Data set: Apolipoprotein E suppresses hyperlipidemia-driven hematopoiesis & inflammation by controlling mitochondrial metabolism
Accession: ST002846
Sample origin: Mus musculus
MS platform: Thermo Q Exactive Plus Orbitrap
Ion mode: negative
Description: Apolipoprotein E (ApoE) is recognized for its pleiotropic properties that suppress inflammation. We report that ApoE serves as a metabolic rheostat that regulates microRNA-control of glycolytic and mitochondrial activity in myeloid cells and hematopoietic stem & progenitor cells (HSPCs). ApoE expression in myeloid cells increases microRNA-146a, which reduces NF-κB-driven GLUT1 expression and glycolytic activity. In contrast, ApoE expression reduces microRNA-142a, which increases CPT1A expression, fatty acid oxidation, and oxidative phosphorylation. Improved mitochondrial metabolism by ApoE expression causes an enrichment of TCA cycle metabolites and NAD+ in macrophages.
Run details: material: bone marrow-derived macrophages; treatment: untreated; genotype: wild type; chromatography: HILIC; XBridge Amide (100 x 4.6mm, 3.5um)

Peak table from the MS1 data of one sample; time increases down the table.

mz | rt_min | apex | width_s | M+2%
247.083 | 6.09 | 1.5e5 | 44 | -
202.109 | 6.09 | 1.4e5 | 24 | -
97.066 | 6.09 | 1.4e5 | 36 | -
267.137 | 6.09 | 1.1e5 | 34 | -
247.155 | 6.09 | 1.0e5 | 36 | -
371.105 | 6.09 | 8.0e4 | 41 | -
251.981 | 6.09 | 7.9e4 | 29 | -
315.068 | 6.09 | 6.4e4 | 41 | -
180.034 | 6.09 | 6.3e4 | 26 | -
218.148 | 6.09 | 6.1e4 | 22 | -
281.107 | 6.09 | 6.0e4 | 17 | -
289.166 | 6.09 | 5.9e4 | 27 | -
203.057 | 6.12 | 4.4e5 | 56 | -
127.040 | 6.12 | 3.8e5 | 56 | -
113.061 | 6.12 | 2.9e5 | 43 | -
245.140 | 6.12 | 1.9e5 | 55 | -
128.010 | 6.12 | 1.7e5 | 125 | -
243.088 | 6.12 | 1.5e5 | 44 | -
180.038 | 6.12 | 1.5e5 | 34 | -
259.155 | 6.12 | 1.1e5 | 53 | -
154.051 | 6.12 | 1.1e5 | 41 | -
277.166 | 6.12 | 9.2e4 | 34 | -
119.032 | 6.12 | 7.0e4 | 67 | -
103.004 | 6.12 | 6.6e4 | 34 | -
127.004 | 6.12 | 6.1e4 | 26 | -
139.113 | 6.12 | 5.3e4 | 12 | -
193.028 | 6.12 | 4.8e4 | 14 | -
173.958 | 6.12 | 4.7e4 | 14 | -
114.056 | 6.15 | 5.6e5 | 416 | -
259.119 | 6.15 | 2.5e5 | 39 | -
158.912 | 6.15 | 2.3e5 | 31 | -
114.020 | 6.15 | 1.4e5 | 38 | -
196.995 | 6.15 | 1.1e5 | 43 | -
119.031 | 6.15 | 8.8e4 | 106 | -
221.067 | 6.15 | 8.7e4 | 58 | -
317.161 | 6.15 | 8.2e4 | 51 | -
273.171 | 6.15 | 8.2e4 | 73 | -
303.068 | 6.15 | 7.1e4 | 31 | -
320.998 | 6.15 | 5.4e4 | 53 | -
184.098 | 6.17 | 3.7e5 | 38 | -
295.086 | 6.17 | 2.8e5 | 26 | -
300.068 | 6.17 | 2.1e5 | 39 | -
155.072 | 6.17 | 2.1e5 | 41 | -
127.001 | 6.17 | 1.9e5 | 87 | -
524.299 | 6.17 | 1.2e5 | 7 | -
152.987 | 6.17 | 1.2e5 | 34 | -
313.052 | 6.17 | 1.0e5 | 44 | -
113.025 | 6.17 | 9.7e4 | 53 | -
171.987 | 6.17 | 7.9e4 | 22 | -
253.039 | 6.17 | 7.2e4 | 27 | -
343.141 | 6.17 | 6.9e4 | 60 | -
130.015 | 6.17 | 6.7e4 | 26 | -
132.039 | 6.17 | 6.1e4 | 29 | -
139.040 | 6.17 | 5.1e4 | 24 | -
183.067 | 6.20 | 5.8e5 | 33 | -
297.171 | 6.20 | 3.9e5 | 19 | -
87.045 | 6.20 | 3.2e5 | 41 | -
341.161 | 6.20 | 2.6e5 | 17 | -
169.012 | 6.20 | 2.0e5 | 39 | -
399.090 | 6.20 | 1.6e5 | 19 | -
214.049 | 6.20 | 1.4e5 | 20 | -
319.008 | 6.20 | 1.4e5 | 34 | -
363.113 | 6.20 | 1.4e5 | 33 | -
259.083 | 6.20 | 1.2e5 | 39 | -
314.084 | 6.20 | 1.0e5 | 34 | -
229.089 | 6.20 | 9.5e4 | 32 | -
297.102 | 6.20 | 9.4e4 | 82 | -
142.041 | 6.20 | 9.2e4 | 140 | -
122.025 | 6.20 | 8.4e4 | 75 | -
61.020 | 6.20 | 7.9e4 | 14 | -
120.057 | 6.20 | 7.9e4 | 36 | -
375.089 | 6.20 | 7.9e4 | 24 | -
120.021 | 6.20 | 7.3e4 | 87 | -
209.082 | 6.20 | 7.1e4 | 53 | -
85.005 | 6.20 | 6.5e4 | 118 | -
184.986 | 6.20 | 6.4e4 | 37 | -
156.986 | 6.20 | 6.0e4 | 36 | -
154.015 | 6.20 | 5.0e4 | 32 | -
401.086 | 6.20 | 4.3e4 | 9 | -
172.098 | 6.23 | 1.7e5 | 39 | -
141.056 | 6.23 | 1.6e5 | 44 | -
204.132 | 6.23 | 1.0e5 | 41 | -
256.156 | 6.23 | 8.3e4 | 32 | -
95.025 | 6.23 | 6.1e4 | 48 | -
100.961 | 6.23 | 5.1e4 | 17 | -
359.172 | 6.26 | 4.6e5 | 19 | -
189.041 | 6.26 | 4.0e5 | 41 | -
252.979 | 6.26 | 2.7e5 | 38 | -
169.051 | 6.26 | 2.5e5 | 44 | -
238.994 | 6.26 | 2.2e5 | 97 | -
88.012 | 6.26 | 1.8e5 | 41 | -
275.114 | 6.26 | 1.4e5 | 44 | -
337.133 | 6.26 | 1.2e5 | 31 | -
177.023 | 6.26 | 1.2e5 | 22 | -
164.003 | 6.26 | 9.8e4 | 24 | -
287.114 | 6.26 | 8.5e4 | 53 | -
328.063 | 6.26 | 7.7e4 | 31 | -
267.055 | 6.26 | 5.9e4 | 29 | -
240.046 | 6.26 | 5.7e4 | 20 | -
234.107 | 6.26 | 5.0e4 | 32 | -
